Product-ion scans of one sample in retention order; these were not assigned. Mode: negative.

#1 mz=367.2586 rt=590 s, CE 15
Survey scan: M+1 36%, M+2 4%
  '98.955','15'
  '104.995','12'
  '116.927','25'
  '148.979','21'
  '149.096','28'
  '205.158','100'
  '222.840','13'
  '224.944','25'
  '238.830','21'
  '243.195','21'
  '250.219','16'
  '253.081','17'
  '254.078','14'
  '276.083','31'
  '278.752','23'
  '320.969','25'
  '349.202','16'
  '367.259','29'

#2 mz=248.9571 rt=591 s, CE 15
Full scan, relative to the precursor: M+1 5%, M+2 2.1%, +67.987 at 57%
  '59.061','29'
  '66.998','29'
  '93.932','77'
  '97.892','35'
  '99.928','100'
  '103.016','31'
  '132.078','77'
  '134.831','33'
  '137.858','29'
  '149.906','35'
  '153.831','53'
  '156.092','70'
  '207.234','34'
  '226.772','43'
  '229.087','30'
  '232.930','31'
  '233.087','47'
  '241.259','28'

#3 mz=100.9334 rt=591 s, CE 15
  '63.993','100'
  '100.932','94'

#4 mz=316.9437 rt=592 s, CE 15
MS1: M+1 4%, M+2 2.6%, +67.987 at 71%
  '100.937','56'
  '114.932','38'
  '116.928','100'
  '121.997','40'
  '138.999','67'
  '163.053','44'
  '171.074','48'
  '176.891','46'
  '183.853','42'
  '196.867','31'
  '216.837','52'
  '216.979','38'
  '273.091','29'
  '280.013','33'
  '280.335','56'

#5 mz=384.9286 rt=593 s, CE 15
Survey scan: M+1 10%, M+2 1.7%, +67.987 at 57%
  '89.022','12'
  '112.986','100'
  '116.073','18'
  '116.927','27'
  '140.906','17'
  '158.896','13'
  '187.937','15'
  '204.832','15'
  '206.896','43'
  '234.947','14'
  '241.116','13'
  '246.805','20'
  '269.960','12'
  '318.795','12'
  '339.198','28'

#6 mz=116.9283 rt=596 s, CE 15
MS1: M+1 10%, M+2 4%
  '52.035','8'
  '62.026','8'
  '69.073','9'
  '72.046','25'
  '87.065','14'
  '87.069','14'
  '98.011','12'
  '99.926','100'
  '100.919','19'
  '100.924','28'
  '109.924','9'
  '116.926','28'
  '116.930','17'

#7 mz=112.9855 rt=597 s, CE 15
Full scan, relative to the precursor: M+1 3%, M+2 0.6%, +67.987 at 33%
  '85.291','14'
  '99.925','100'
  '99.929','26'

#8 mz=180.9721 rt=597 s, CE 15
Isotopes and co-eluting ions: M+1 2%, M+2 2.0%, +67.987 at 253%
  '147.894','100'
  '161.980','100'

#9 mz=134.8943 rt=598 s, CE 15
  '93.033','100'
  '95.784','71'
  '98.942','50'

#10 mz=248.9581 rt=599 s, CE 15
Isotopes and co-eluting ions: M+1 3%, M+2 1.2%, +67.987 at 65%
  '87.112','65'
  '94.058','43'
  '107.914','63'
  '125.123','43'
  '132.878','40'
  '144.158','58'
  '151.040','43'
  '153.054','45'
  '172.178','55'
  '173.008','60'
  '176.078','53'
  '179.074','62'
  '185.085','49'
  '193.780','100'
  '199.774','55'
  '219.944','82'
  '237.057','53'
  '237.755','88'

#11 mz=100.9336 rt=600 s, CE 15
  '71.552','100'
  '91.886','41'

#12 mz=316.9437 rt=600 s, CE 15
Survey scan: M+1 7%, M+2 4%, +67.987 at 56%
  '112.986','33'
  '114.934','44'
  '116.928','100'
  '138.911','80'
  '145.028','42'
  '159.888','62'
  '161.061','89'
  '194.905','84'
  '225.270','31'
  '227.880','44'

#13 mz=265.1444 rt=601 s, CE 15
  '96.958','48'
  '96.963','12'
  '97.101','6'
  '99.925','9'
  '116.928','11'
  '118.926','14'
  '165.035','9'
  '175.959','8'
  '178.036','9'
  '197.853','6'
  '199.851','25'
  '205.932','25'
  '247.843','8'
  '265.146','100'

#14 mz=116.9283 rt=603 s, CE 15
  '68.878','18'
  '93.946','21'
  '99.925','100'
  '100.924','42'
  '106.142','29'
  '113.933','15'
  '116.928','34'

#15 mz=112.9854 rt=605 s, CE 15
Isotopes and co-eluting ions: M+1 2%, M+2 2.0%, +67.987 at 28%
  '54.180','35'
  '99.925','100'

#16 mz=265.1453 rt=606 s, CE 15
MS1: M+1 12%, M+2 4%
  '79.955','10'
  '79.958','7'
  '96.960','100'
  '96.995','5'
  '99.918','5'
  '99.924','6'
  '102.011','9'
  '136.939','14'
  '166.035','7'
  '179.185','7'
  '181.053','10'
  '182.967','6'
  '193.970','7'
  '194.996','8'
  '235.071','7'
  '265.145','88'

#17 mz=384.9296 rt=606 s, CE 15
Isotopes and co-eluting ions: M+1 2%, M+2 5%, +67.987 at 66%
  '66.000','37'
  '100.929','10'
  '112.985','100'
  '138.908','15'
  '166.922','19'
  '176.979','13'
  '199.099','22'
  '206.895','11'
  '216.989','10'
  '227.996','15'
  '236.839','27'
  '239.835','17'
  '298.040','13'
  '300.150','13'
  '303.267','17'
  '311.149','16'
  '334.271','15'
  '339.188','13'

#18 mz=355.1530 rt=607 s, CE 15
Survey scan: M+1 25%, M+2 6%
  '83.931','2'
  '84.940','5'
  '99.926','19'
  '100.933','10'
  '116.928','93'
  '117.928','13'
  '118.926','3'
  '225.220','4'
  '226.225','2'
  '293.154','10'
  '311.164','20'
  '312.165','7'
  '337.144','4'
  '338.147','3'
  '355.153','100'

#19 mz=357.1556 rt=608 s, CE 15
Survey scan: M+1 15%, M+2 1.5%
  '84.939','10'
  '85.940','11'
  '99.926','22'
  '100.927','8'
  '100.934','12'
  '101.933','16'
  '116.928','100'
  '117.929','80'
  '118.926','54'
  '226.222','10'
  '265.775','7'
  '284.173','8'
  '294.159','31'
  '312.166','22'
  '313.165','23'
  '313.172','18'
  '337.335','11'
  '357.155','78'

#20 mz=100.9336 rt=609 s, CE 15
  '75.418','100'

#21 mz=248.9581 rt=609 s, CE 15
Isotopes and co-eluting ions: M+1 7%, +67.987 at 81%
  '112.985','54'
  '148.898','100'
  '179.978','86'
  '211.096','50'
  '220.146','90'
  '221.170','68'

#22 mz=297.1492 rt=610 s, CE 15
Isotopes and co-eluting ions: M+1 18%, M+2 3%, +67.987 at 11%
  '79.956','6'
  '116.928','4'
  '117.930','2'
  '119.050','10'
  '120.054','8'
  '170.005','11'
  '183.011','92'
  '184.015','4'
  '185.005','6'
  '185.016','8'
  '196.901','3'
  '207.030','3'
  '225.056','2'
  '253.757','3'
  '254.248','2'
  '287.717','4'
  '297.150','100'

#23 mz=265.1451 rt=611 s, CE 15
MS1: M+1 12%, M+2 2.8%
  '64.882','4'
  '84.951','3'
  '96.959','73'
  '98.000','5'
  '108.853','5'
  '115.134','7'
  '123.154','3'
  '125.022','3'
  '131.040','3'
  '158.940','4'
  '165.978','7'
  '167.214','9'
  '177.889','3'
  '195.834','5'
  '204.956','5'
  '219.988','5'
  '244.207','4'
  '265.146','100'

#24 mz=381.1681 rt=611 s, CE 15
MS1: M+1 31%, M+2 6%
  '100.926','5'
  '100.934','10'
  '112.983','6'
  '116.929','52'
  '117.929','7'
  '122.956','8'
  '178.051','5'
  '184.018','5'
  '234.842','6'
  '241.212','5'
  '269.079','8'
  '297.149','5'
  '300.805','10'
  '310.155','6'
  '319.174','10'
  '337.180','34'
  '363.161','12'
  '381.169','100'

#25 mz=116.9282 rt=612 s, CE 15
  '99.926','100'
  '116.929','49'

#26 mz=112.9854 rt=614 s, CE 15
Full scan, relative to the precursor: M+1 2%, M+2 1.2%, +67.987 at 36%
  '85.573','54'
  '99.927','100'
  '103.414','30'
  '103.999','23'

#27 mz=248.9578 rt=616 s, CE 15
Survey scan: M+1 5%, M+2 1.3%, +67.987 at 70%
  '57.072','75'
  '89.948','75'
  '125.110','92'
  '148.958','48'
  '149.019','62'
  '155.903','50'
  '156.032','45'
  '166.865','90'
  '186.903','73'
  '203.011','100'
  '204.797','48'
  '205.122','70'
  '215.824','88'
  '218.154','98'
  '230.785','70'
  '239.990','52'
  '241.249','58'
  '245.747','52'

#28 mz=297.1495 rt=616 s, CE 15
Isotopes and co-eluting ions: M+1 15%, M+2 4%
  '116.931','4'
  '119.050','5'
  '120.053','3'
  '170.005','2'
  '183.011','100'
  '184.015','8'
  '185.004','3'
  '297.149','80'

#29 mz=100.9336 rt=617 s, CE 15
  '64.902','34'
  '83.928','18'
  '83.932','37'
  '84.944','100'
  '100.930','26'
  '100.935','94'

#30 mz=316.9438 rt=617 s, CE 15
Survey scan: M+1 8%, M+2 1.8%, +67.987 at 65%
  '96.962','17'
  '112.986','100'
  '149.048','11'
  '225.843','9'
  '234.843','13'
  '249.169','14'
  '255.152','14'
  '273.187','9'

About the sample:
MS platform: Waters SYNAPT G2-S
